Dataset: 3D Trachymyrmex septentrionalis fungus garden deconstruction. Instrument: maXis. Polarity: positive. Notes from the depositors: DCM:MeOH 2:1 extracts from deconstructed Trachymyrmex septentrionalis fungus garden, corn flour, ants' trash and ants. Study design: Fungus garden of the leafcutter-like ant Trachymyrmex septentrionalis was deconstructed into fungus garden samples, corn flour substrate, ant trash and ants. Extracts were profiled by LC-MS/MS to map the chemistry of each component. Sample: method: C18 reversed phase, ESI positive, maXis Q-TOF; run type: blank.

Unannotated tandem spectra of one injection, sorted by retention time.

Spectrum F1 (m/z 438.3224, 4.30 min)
Peak m/z	Int.
100.0812	5
105.0304	5
195.1381	18
202.1049	8
219.0570	5
281.1706	5
298.1957	41
299.2025	17
337.2062	5
338.2283	100
339.2381	17
340.2371	9
364.2469	6
438.3220	35

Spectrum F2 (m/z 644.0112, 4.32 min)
Peak m/z	Int.
153.0308	7
287.9500	7
349.1860	6
475.9870	6
518.0164	11
538.0079	9
540.0046	11
541.9912	8
582.0115	26
602.0244	100
603.0342	12
637.9839	6
638.0209	6
644.0097	67

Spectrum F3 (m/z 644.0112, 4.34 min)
Peak m/z	Int.
274.9330	7
373.9614	8
398.9756	7
455.9857	8
518.0034	9
562.0165	8
582.0284	17
597.9431	8
602.0247	100
603.0255	22
617.9832	8
622.0318	9
637.9744	7
644.0071	68

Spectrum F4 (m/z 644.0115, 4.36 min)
Peak m/z	Int.
252.9286	9
271.9338	7
373.9671	8
404.9913	10
455.9995	8
475.9937	7
517.9987	24
582.0817	9
602.0205	92
603.0117	10
604.0189	9
619.9700	8
639.9677	12
644.0106	100

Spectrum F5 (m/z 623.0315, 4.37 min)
Peak m/z	Int.
289.9437	6
331.9532	10
351.9604	8
393.9702	20
413.9776	13
415.9721	12
455.9863	16
457.9797	5
475.9936	21
477.9898	40
540.0059	100
541.0080	11
558.0167	33
623.0311	98

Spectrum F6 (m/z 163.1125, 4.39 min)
Peak m/z	Int.
98.9749	5
105.0737	5
107.0519	100
108.0353	4
108.0538	12
109.0576	4
119.0504	4
120.0563	10

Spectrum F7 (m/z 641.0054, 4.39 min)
Peak m/z	Int.
149.0957	5
295.2109	5
337.2002	8
455.9771	5
520.0103	6
538.0121	5
540.0080	5
542.0194	4
582.0233	5
602.0234	100
603.0238	11
622.0131	5
624.0022	4
641.0109	21

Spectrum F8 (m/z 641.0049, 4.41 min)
Peak m/z	Int.
153.0901	5
187.0387	4
309.9647	5
333.9519	4
383.0921	4
397.4792	4
429.2309	4
455.9997	7
540.0145	9
565.0307	4
602.0217	100
603.0267	24
622.3308	5
640.9969	14

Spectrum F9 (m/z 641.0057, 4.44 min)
Peak m/z	Int.
162.0110	5
216.1152	6
310.9835	5
325.0343	5
340.9916	5
393.9592	6
540.0035	8
542.0100	5
582.0167	9
601.9116	5
602.0200	100
603.0291	17
621.2317	5
641.0018	23

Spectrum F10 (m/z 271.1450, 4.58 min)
Peak m/z	Int.
95.0532	13
105.0749	7
141.0107	9
142.0166	5
145.0491	6
145.0862	7
148.1160	6
154.9122	7
159.0224	100
186.9640	7
202.1040	10
203.1133	7
215.0877	7
237.0954	6

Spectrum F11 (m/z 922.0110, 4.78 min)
Peak m/z	Int.
223.0910	5
257.1089	5
282.9552	4
305.0770	5
305.1720	100
306.1699	7
326.1226	5
354.0663	4
530.9880	5
622.0179	10
640.0846	5
644.0255	9
666.6317	5
922.0243	63

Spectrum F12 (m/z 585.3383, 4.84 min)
Peak m/z	Int.
123.1183	13
124.1260	7
159.0671	7
202.1082	32
216.1226	100
217.1236	10
242.1386	7
298.2003	8
324.2166	16
331.1856	7
371.2159	36
372.2248	7
558.0105	10
585.3465	9

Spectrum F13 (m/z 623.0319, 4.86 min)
Peak m/z	Int.
289.9438	8
331.9549	11
351.9596	10
393.9703	23
413.9763	14
415.9734	15
455.9881	23
457.9833	6
475.9935	23
477.9889	42
540.0063	100
541.0090	11
558.0160	34
623.0321	100

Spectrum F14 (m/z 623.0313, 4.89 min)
Peak m/z	Int.
289.9430	7
331.9530	12
351.9596	10
393.9702	23
413.9770	15
415.9717	15
455.9867	23
457.9836	7
475.9947	24
477.9892	46
540.0063	100
541.0101	10
558.0169	37
623.0321	92

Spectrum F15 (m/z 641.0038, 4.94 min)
Peak m/z	Int.
121.1078	8
123.1193	9
193.1666	8
237.0193	8
307.1403	7
367.1333	8
411.1007	7
469.3262	8
470.7467	7
537.9937	11
558.2270	7
582.0155	8
602.0201	100
603.0266	17

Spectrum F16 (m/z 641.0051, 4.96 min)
Peak m/z	Int.
125.9929	8
202.1097	7
356.7833	8
402.2134	10
432.7815	9
505.7833	7
507.0237	8
511.0274	8
538.0306	9
541.9119	8
553.0019	8
602.0230	100
603.0386	7
641.0018	11

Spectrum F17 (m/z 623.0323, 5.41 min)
Peak m/z	Int.
289.9415	7
331.9542	11
351.9609	7
393.9705	19
413.9767	14
415.9704	12
455.9865	18
457.9828	6
475.9922	23
477.9884	39
540.0049	100
541.0086	11
558.0173	30
623.0316	91

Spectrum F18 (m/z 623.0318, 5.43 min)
Peak m/z	Int.
289.9434	7
331.9522	12
351.9604	10
393.9700	19
413.9774	15
415.9716	14
455.9881	18
457.9830	7
475.9930	20
477.9886	37
540.0055	100
541.0076	12
558.0158	33
623.0320	91

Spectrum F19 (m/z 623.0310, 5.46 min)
Peak m/z	Int.
331.9537	9
351.9595	7
393.9697	22
395.9697	5
413.9777	14
415.9725	13
455.9858	17
457.9833	6
475.9926	22
477.9892	38
540.0050	99
541.0059	11
558.0168	32
623.0311	100

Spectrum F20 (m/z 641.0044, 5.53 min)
Peak m/z	Int.
310.9800	12
331.2326	15
338.9858	12
342.2151	16
535.1531	16
540.0027	22
579.4125	12
582.0195	17
602.0236	100
603.0306	38
615.9979	12
621.9783	18
622.0234	17
641.0012	30

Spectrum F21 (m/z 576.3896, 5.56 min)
Peak m/z	Int.
115.0435	12
133.0501	6
148.0861	6
159.0707	5
219.1718	26
266.1790	6
337.1964	7
362.2701	100
363.2579	18
364.2772	5
388.2810	6
411.1434	5
574.3995	5
576.3869	29

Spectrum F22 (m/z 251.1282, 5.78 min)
Peak m/z	Int.
111.0461	7
121.0304	100
122.0328	5
124.1258	4
134.0685	8
136.0543	44
137.0545	7
140.0040	5
149.0600	14
164.0611	4
164.0843	75
165.0873	12
183.1050	4
222.1172	4

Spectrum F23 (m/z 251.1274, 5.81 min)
Peak m/z	Int.
120.0579	6
121.0306	100
121.0698	6
122.0331	19
135.0872	8
136.0528	81
137.0538	12
149.0575	17
150.0697	6
151.0787	6
164.0847	60
165.0788	7
191.1060	19
205.1193	10

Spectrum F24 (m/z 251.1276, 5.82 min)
Peak m/z	Int.
121.0300	100
122.0359	9
136.0538	54
137.0583	4
138.0566	4
149.0610	30
151.0790	8
161.0526	4
163.0495	4
164.0829	45
165.0900	4
175.0703	3
191.1041	4
219.1051	3

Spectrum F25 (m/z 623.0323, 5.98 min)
Peak m/z	Int.
289.9419	8
331.9530	10
351.9592	9
393.9685	24
413.9776	18
415.9715	14
455.9865	21
457.9837	8
475.9924	23
477.9896	40
540.0042	100
541.0072	11
558.0165	33
623.0307	98

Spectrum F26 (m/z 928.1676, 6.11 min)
Peak m/z	Int.
120.0783	6
146.0996	5
148.9441	5
191.0895	6
240.1378	5
307.1435	100
307.2712	5
308.1494	27
327.1629	5
337.2806	5
360.1772	6
518.3157	5
644.0178	19
644.9820	7

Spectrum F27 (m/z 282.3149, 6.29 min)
Peak m/z	Int.
145.0514	7
149.1246	5
159.0733	8
163.0803	6
188.9904	5
220.1145	6
221.1547	7
226.0936	8
238.0630	8
251.0024	8
254.1017	5
255.0897	5
280.2853	6
282.3136	100

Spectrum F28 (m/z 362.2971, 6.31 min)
Peak m/z	Int.
102.0915	31
103.0978	17
123.1165	10
140.1459	6
162.0738	7
202.1096	25
245.1478	7
279.1480	6
283.2610	94
284.1930	7
284.2646	23
302.1966	39
340.3196	100
341.3267	15

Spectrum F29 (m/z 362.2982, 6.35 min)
Peak m/z	Int.
102.0938	64
123.1176	34
140.1423	6
202.1077	31
203.1184	7
228.1176	6
283.2632	93
284.1838	6
284.2606	21
300.2879	7
302.1960	51
303.2031	10
340.3208	100
341.3235	11

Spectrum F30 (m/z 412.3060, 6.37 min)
Peak m/z	Int.
102.0981	7
123.1168	17
145.0525	24
202.1063	100
203.1064	15
228.1270	8
283.2623	43
284.2652	12
312.2499	6
324.1994	7
340.3214	36
341.2417	11
341.3210	15
385.2624	7

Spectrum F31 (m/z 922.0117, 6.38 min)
Peak m/z	Int.
136.0802	9
177.1163	5
180.9124	5
198.1366	5
241.1081	5
249.0580	6
301.1415	100
302.1474	14
327.2269	5
554.9920	5
600.5004	8
822.9554	5
851.4971	6
922.0207	72

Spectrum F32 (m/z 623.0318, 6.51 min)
Peak m/z	Int.
289.9434	7
331.9550	12
351.9592	8
393.9713	22
413.9757	14
415.9725	14
455.9860	18
457.9851	6
475.9911	22
477.9894	40
540.0048	100
541.0095	12
558.0159	33
623.0312	86

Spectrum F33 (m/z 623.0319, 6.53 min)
Peak m/z	Int.
287.9469	6
331.9533	11
351.9606	10
393.9712	23
413.9759	15
415.9741	13
455.9883	19
457.9815	7
475.9932	23
477.9890	42
540.0042	100
541.0097	10
558.0164	34
623.0317	82

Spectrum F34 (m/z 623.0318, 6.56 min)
Peak m/z	Int.
289.9427	7
331.9544	10
351.9585	8
393.9702	22
413.9771	11
415.9709	18
455.9863	20
457.9809	6
475.9928	23
477.9881	39
540.0056	100
541.0095	10
558.0163	35
623.0321	98

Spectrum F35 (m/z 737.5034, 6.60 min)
Peak m/z	Int.
102.0889	4
123.1196	4
161.1272	3
228.9714	3
270.9905	4
277.2156	4
341.3289	5
350.3029	3
437.1914	5
573.4843	5
599.4988	7
600.5013	4
737.4990	100

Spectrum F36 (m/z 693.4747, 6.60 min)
Peak m/z	Int.
120.0797	2
140.0650	2
252.0127	2
299.2474	3
308.9995	2
317.0303	2
331.2148	2
333.1496	2
375.2102	2
407.1076	2
483.2739	2
599.5051	3
675.9653	2
693.4742	100

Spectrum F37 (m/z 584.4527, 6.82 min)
Peak m/z	Int.
102.0938	16
123.1189	21
145.0494	10
206.0929	6
245.0604	7
283.2665	22
287.1123	6
340.3216	100
341.3227	35
351.2544	6
366.3375	16
431.2416	7
558.0118	28
584.4537	11

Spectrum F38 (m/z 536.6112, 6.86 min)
Peak m/z	Int.
158.9698	2
195.0922	2
205.0103	2
218.9927	2
257.2305	2
283.2609	5
284.3309	6
340.3239	6
379.1967	2
385.3796	2
467.3329	2
517.9039	2
532.0534	2
536.6096	100

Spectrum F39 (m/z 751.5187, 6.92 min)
Peak m/z	Int.
123.1256	3
184.1632	5
219.0961	3
256.1681	3
284.3314	2
312.2259	3
351.1844	3
368.3540	11
369.3538	3
377.2834	2
469.8045	2
574.4605	2
751.5180	100

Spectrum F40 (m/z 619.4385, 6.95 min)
Peak m/z	Int.
289.9448	4
331.9533	6
351.9595	5
393.9701	16
413.9793	9
415.9705	10
455.9874	16
457.9861	4
475.9926	18
477.9889	25
540.0055	70
541.0127	5
558.0155	19
619.4379	100

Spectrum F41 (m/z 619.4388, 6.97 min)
Peak m/z	Int.
289.9425	6
331.9534	11
351.9612	7
393.9698	21
413.9777	10
415.9735	12
455.9866	19
457.9825	8
475.9942	20
477.9894	35
540.0067	100
541.0088	8
558.0172	30
619.4385	100

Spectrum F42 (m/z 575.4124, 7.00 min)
Peak m/z	Int.
101.0694	1
251.0483	2
332.9667	1
363.1655	3
419.2394	1
476.3018	1
481.1144	1
519.2628	24
520.1605	1
520.2667	4
532.2483	1
575.4105	100

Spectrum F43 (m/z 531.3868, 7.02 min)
Peak m/z	Int.
116.1088	2
202.1119	2
251.0471	21
252.0536	3
284.2006	1
284.3354	2
299.1464	2
307.1109	24
349.1812	3
363.1725	29
364.1725	3
414.2098	1
419.2323	6
531.3885	100

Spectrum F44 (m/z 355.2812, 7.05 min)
Peak m/z	Int.
100.1160	2
102.0911	2
123.1183	5
140.1482	2
258.1714	5
283.2737	2
296.3322	15
297.3307	2
311.2962	8
313.2940	3
336.3484	2
338.3783	36
339.3830	10
355.2826	100

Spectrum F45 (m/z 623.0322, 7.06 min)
Peak m/z	Int.
291.9391	5
331.9518	8
351.9603	6
393.9702	24
413.9766	15
415.9716	14
455.9871	21
457.9789	6
475.9946	20
477.9879	35
540.0061	99
541.0091	12
558.0182	32
623.0325	100

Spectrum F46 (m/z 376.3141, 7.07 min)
Peak m/z	Int.
102.0931	83
123.1188	40
140.1441	7
145.0553	9
184.1745	7
202.1064	12
302.1959	67
303.1993	11
311.2968	63
312.2928	9
368.3521	100
369.3566	18
374.3047	28
376.3108	10

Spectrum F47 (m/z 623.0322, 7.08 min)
Peak m/z	Int.
289.9422	7
331.9542	13
351.9616	8
393.9701	22
413.9762	14
415.9700	12
455.9872	20
457.9839	9
475.9935	24
477.9883	37
540.0062	100
541.0090	12
558.0160	34
623.0324	81

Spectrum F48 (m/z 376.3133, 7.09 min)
Peak m/z	Int.
102.0932	55
123.1169	36
128.1093	7
184.1663	14
202.1055	13
216.1240	7
285.1906	5
302.1962	68
304.1988	8
311.2938	82
312.2961	16
368.3514	100
369.3553	21
374.3093	23

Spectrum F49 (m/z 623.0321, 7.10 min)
Peak m/z	Int.
289.9435	6
331.9550	11
351.9600	9
393.9706	23
413.9748	13
415.9718	15
455.9864	19
457.9843	7
475.9927	24
477.9894	34
540.0052	100
541.0075	13
558.0164	35
623.0306	83

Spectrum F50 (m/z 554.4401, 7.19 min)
Peak m/z	Int.
95.0857	2
102.0930	18
115.0404	2
123.1176	16
124.1225	4
128.1097	4
283.2619	46
284.2651	9
340.3201	100
341.3223	26
366.3393	4
551.5969	3
552.6089	4
554.4387	7

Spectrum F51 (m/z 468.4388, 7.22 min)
Peak m/z	Int.
102.0931	17
103.0971	3
123.1163	3
184.1724	6
311.2932	80
312.3014	16
313.3024	2
328.3203	19
329.3293	3
368.3520	100
369.3556	27
370.3605	3
395.3682	3
468.4425	39

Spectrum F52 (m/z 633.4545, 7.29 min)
Peak m/z	Int.
124.1230	1
193.1633	2
262.1888	1
294.1393	2
303.2247	2
305.2186	2
305.2400	2
327.3761	2
353.2610	6
354.2584	2
363.0245	2
389.3101	2
448.2878	2
633.4560	100

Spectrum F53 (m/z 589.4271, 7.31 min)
Peak m/z	Int.
163.1093	2
166.1590	5
189.0202	2
214.9555	1
284.1927	2
306.1685	2
307.2610	2
335.1812	2
368.3487	2
393.2075	2
394.3672	2
411.3664	2
573.2492	2
589.4299	100

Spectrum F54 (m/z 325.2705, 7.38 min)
Peak m/z	Int.
102.0937	11
112.1199	7
159.1191	8
171.1223	7
173.0438	7
198.0863	8
278.1448	7
283.2152	7
323.1735	7
325.2737	100

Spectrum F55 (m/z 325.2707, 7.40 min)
Peak m/z	Int.
124.1164	9
145.0681	7
159.0326	7
167.9910	7
184.1826	7
202.1071	10
280.0926	9
283.2691	10
325.2716	100

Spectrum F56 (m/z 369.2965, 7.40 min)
Peak m/z	Int.
140.1403	4
174.9866	4
177.1573	4
196.8674	4
199.1421	4
202.1080	7
319.1986	4
323.3392	4
352.3929	4
369.2975	100

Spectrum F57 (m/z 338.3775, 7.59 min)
Peak m/z	Int.
121.1024	4
123.1214	5
145.0504	10
172.0839	4
191.1775	5
202.1136	5
295.1535	4
296.1590	6
308.1558	5
336.1907	4
336.3255	4
338.3769	100

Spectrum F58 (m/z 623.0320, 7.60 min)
Peak m/z	Int.
331.9552	12
351.9588	8
353.9583	6
393.9698	26
413.9772	19
415.9713	15
455.9868	24
457.9846	7
475.9937	24
477.9879	40
540.0060	100
541.0035	11
558.0166	39
623.0325	100

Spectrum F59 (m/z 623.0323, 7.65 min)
Peak m/z	Int.
289.9447	8
331.9543	13
351.9597	10
393.9702	26
413.9783	17
415.9726	15
455.9870	21
457.9804	8
475.9936	24
477.9903	46
540.0065	100
541.0102	14
558.0159	36
623.0327	97

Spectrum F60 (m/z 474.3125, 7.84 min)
Peak m/z	Int.
174.0312	2
250.0638	45
251.0647	8
306.1242	74
307.1265	19
362.0843	2
362.1872	100
363.1873	24
364.1946	3
418.2529	14
419.2556	4
474.3137	5

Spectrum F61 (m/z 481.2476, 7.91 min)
Peak m/z	Int.
164.1357	7
186.2017	8
200.2350	8
225.0415	14
228.2747	13
253.0867	8
256.3011	19
297.1913	7
313.2888	7
371.7950	9
426.1743	9
441.3033	8
478.5234	9
481.2503	100

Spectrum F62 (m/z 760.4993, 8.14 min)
Peak m/z	Int.
167.9796	3
184.0736	100
185.0732	4
186.0792	2
239.2385	2
263.2353	4
313.2719	3
350.2680	5
415.2202	2
439.2242	4
504.2468	2
575.5014	29
576.5088	10
577.5243	2

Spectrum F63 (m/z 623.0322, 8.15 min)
Peak m/z	Int.
289.9444	7
331.9539	11
351.9586	8
393.9691	20
413.9766	12
415.9720	13
455.9886	18
475.9939	20
477.9890	39
540.0057	100
541.0056	11
558.0173	30
620.7108	8
623.0327	84

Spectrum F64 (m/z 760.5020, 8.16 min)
Peak m/z	Int.
109.1042	2
125.0007	3
135.1197	4
184.0735	100
185.0748	5
185.9889	2
313.2754	3
350.2697	3
415.2221	3
504.2419	2
575.5048	23
576.5040	10

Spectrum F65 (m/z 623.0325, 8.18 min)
Peak m/z	Int.
289.9437	7
331.9524	10
351.9598	8
393.9704	19
413.9758	14
415.9715	15
455.9868	20
457.9809	6
475.9931	21
477.9883	37
540.0057	100
541.0054	11
558.0153	35
623.0308	100

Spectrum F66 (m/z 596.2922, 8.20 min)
Peak m/z	Int.
441.2080	2
497.2844	6
498.2822	2
592.6761	12
593.6797	44
594.6835	14
596.2947	100

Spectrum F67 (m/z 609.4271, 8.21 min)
Peak m/z	Int.
284.3289	2
285.3376	2
296.3251	2
323.3285	2
329.2376	4
331.1902	2
340.3888	2
497.2748	2
571.4489	3
590.6534	2
593.2794	2
606.6564	38
607.6589	23
609.4288	100

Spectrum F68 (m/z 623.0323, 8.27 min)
Peak m/z	Int.
289.9446	8
331.9524	13
393.9710	28
413.9769	15
415.9735	17
455.9879	23
457.9823	7
475.9908	22
477.9894	45
540.0056	100
541.0104	10
558.0177	34
620.7064	12
623.0316	94

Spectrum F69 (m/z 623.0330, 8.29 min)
Peak m/z	Int.
289.9430	8
331.9545	7
351.9599	8
393.9697	23
413.9752	12
415.9718	14
455.9875	19
475.9934	21
477.9894	43
540.0056	92
541.0082	10
558.0170	34
620.7079	11
623.0309	100

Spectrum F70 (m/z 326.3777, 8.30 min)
Peak m/z	Int.
102.0944	10
115.0796	8
142.0731	7
145.1007	10
169.1641	9
171.1141	10
199.1428	7
200.1581	6
227.0850	6
284.3138	9
285.3059	11
309.3167	7
324.3298	17
326.3734	100

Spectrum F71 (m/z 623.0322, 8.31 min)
Peak m/z	Int.
331.9537	12
351.9603	10
393.9702	20
413.9744	12
415.9748	12
455.9873	20
457.9868	8
475.9939	24
477.9884	34
540.0058	98
541.0101	13
558.0165	35
620.7086	13
623.0318	100

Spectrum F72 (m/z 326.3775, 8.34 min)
Peak m/z	Int.
102.0918	17
111.0810	11
116.1103	11
166.9882	12
170.1039	9
267.2691	21
268.1402	9
284.2959	100
285.1624	12
285.2986	28
286.2936	18
306.3203	10
324.3191	17
326.3751	87

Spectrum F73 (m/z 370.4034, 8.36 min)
Peak m/z	Int.
103.0969	3
109.1003	3
119.0850	3
179.1053	4
204.0970	3
242.1435	3
312.3232	5
313.3328	6
327.3485	4
352.3952	28
368.3625	3
368.3944	4
368.4260	8
370.4021	100

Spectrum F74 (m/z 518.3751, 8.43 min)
Peak m/z	Int.
249.0665	7
305.1292	26
306.1314	4
361.1917	100
362.1952	22
363.2001	3
417.2542	35
418.2569	11
473.3191	9
474.3200	4

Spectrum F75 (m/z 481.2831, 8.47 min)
Peak m/z	Int.
275.1154	1
481.2834	100

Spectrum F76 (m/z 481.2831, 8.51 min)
Peak m/z	Int.
200.2353	1
256.2979	3
283.2633	1
284.3310	2
312.0830	1
317.1272	1
328.3539	3
340.3942	1
436.3562	1
466.5039	1
478.5286	1
479.4761	1
479.5258	1
481.2827	100

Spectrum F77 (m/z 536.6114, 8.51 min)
Peak m/z	Int.
265.0613	2
284.3308	3
285.3345	1
321.1243	5
322.1282	1
377.1864	12
378.1906	3
433.2489	4
434.2518	2
489.3126	1
534.5978	2
536.6113	100

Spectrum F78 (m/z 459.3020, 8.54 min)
Peak m/z	Int.
111.0794	4
120.0924	4
147.1180	5
175.1142	9
191.1065	4
201.0901	4
235.0511	86
236.0541	13
291.1140	100
292.1155	17
347.1740	76
348.1805	23
403.2266	4
457.3496	4

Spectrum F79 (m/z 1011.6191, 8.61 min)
Peak m/z	Int.
164.0139	3
180.9761	3
200.1757	3
259.1647	4
524.5889	4
528.2839	3
537.6266	4
547.2547	3
599.5079	3
600.3281	3
731.3479	3
733.4436	3
1009.6156	21
1011.6203	100

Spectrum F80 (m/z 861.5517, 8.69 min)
Peak m/z	Int.
149.0610	7
163.1131	15
219.1759	7
415.1733	100
416.1774	20
471.2339	75
472.2371	25
527.3002	66
528.3067	19
563.2258	15
581.2371	9
619.2893	11
675.3564	11
731.4084	7

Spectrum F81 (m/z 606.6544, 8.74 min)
Peak m/z	Int.
267.2718	5
284.3334	3
291.1132	5
296.3296	4
323.3247	7
347.1741	8
348.1790	2
352.3943	3
403.2387	5
439.2051	5
495.2687	6
590.6566	3
604.6686	5
606.6548	100

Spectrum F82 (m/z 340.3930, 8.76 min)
Peak m/z	Int.
107.0892	1
109.0991	1
136.1240	1
142.1237	1
280.3000	1
338.3418	32
340.3931	100

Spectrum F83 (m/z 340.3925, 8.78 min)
Peak m/z	Int.
100.0726	1
102.0947	1
116.1083	1
125.0949	1
128.1096	1
158.1583	1
182.0743	1
184.1684	1
280.3007	1
296.3264	1
320.3327	1
337.1869	1
338.3409	22
340.3939	100

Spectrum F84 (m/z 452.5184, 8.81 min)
Peak m/z	Int.
187.0318	1
200.2336	2
256.2969	1
282.3261	2
283.3124	1
284.3322	3
296.3249	1
300.3282	14
301.3269	1
352.3569	1
437.3407	2
450.1963	1
450.3445	2
452.5168	100

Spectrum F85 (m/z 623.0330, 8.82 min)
Peak m/z	Int.
289.9434	10
331.9544	11
351.9607	8
393.9711	21
413.9742	14
415.9727	15
455.9876	19
475.9918	24
477.9914	42
540.0062	100
541.0072	13
558.0155	31
620.7079	20
623.0328	96

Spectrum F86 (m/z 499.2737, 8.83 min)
Peak m/z	Int.
155.0264	3
196.0832	3
203.1432	3
207.1389	3
219.1765	3
255.1136	4
298.3050	3
300.3200	4
301.3138	3
455.3385	6
461.3708	4
496.5353	4
496.5826	4
499.2734	100

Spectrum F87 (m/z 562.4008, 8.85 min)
Peak m/z	Int.
251.0472	19
252.0499	3
282.2771	2
284.3293	2
307.1087	45
308.1119	8
310.3087	3
363.1720	100
364.1742	23
365.1790	4
419.2341	34
420.2366	11
475.2945	9
476.2954	3

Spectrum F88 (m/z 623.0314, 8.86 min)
Peak m/z	Int.
331.9531	12
351.9630	9
353.9529	6
393.9702	21
413.9752	15
415.9707	10
455.9873	17
475.9935	18
477.9893	43
540.0056	100
541.0100	11
558.0180	31
620.7056	26
623.0315	95

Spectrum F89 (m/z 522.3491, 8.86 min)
Peak m/z	Int.
109.0992	48
185.1230	30
267.2704	35
268.2965	67
270.3156	64
296.3341	38
297.3374	29
338.3753	34
355.4176	36
364.1763	31
479.3281	42
507.5780	29
519.4210	35
520.5766	100

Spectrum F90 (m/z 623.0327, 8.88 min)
Peak m/z	Int.
289.9422	8
331.9548	11
353.9561	6
393.9693	19
413.9753	12
415.9737	10
455.9849	17
475.9942	23
477.9892	38
540.0051	95
541.0094	13
558.0170	27
620.7047	25
623.0308	100

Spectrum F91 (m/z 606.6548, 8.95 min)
Peak m/z	Int.
173.1314	2
267.2683	7
270.3181	2
284.3352	2
296.3268	6
300.3315	2
323.3371	9
352.3924	10
382.2672	2
397.3048	2
590.6561	2
604.6429	4
604.6892	3
606.6530	100
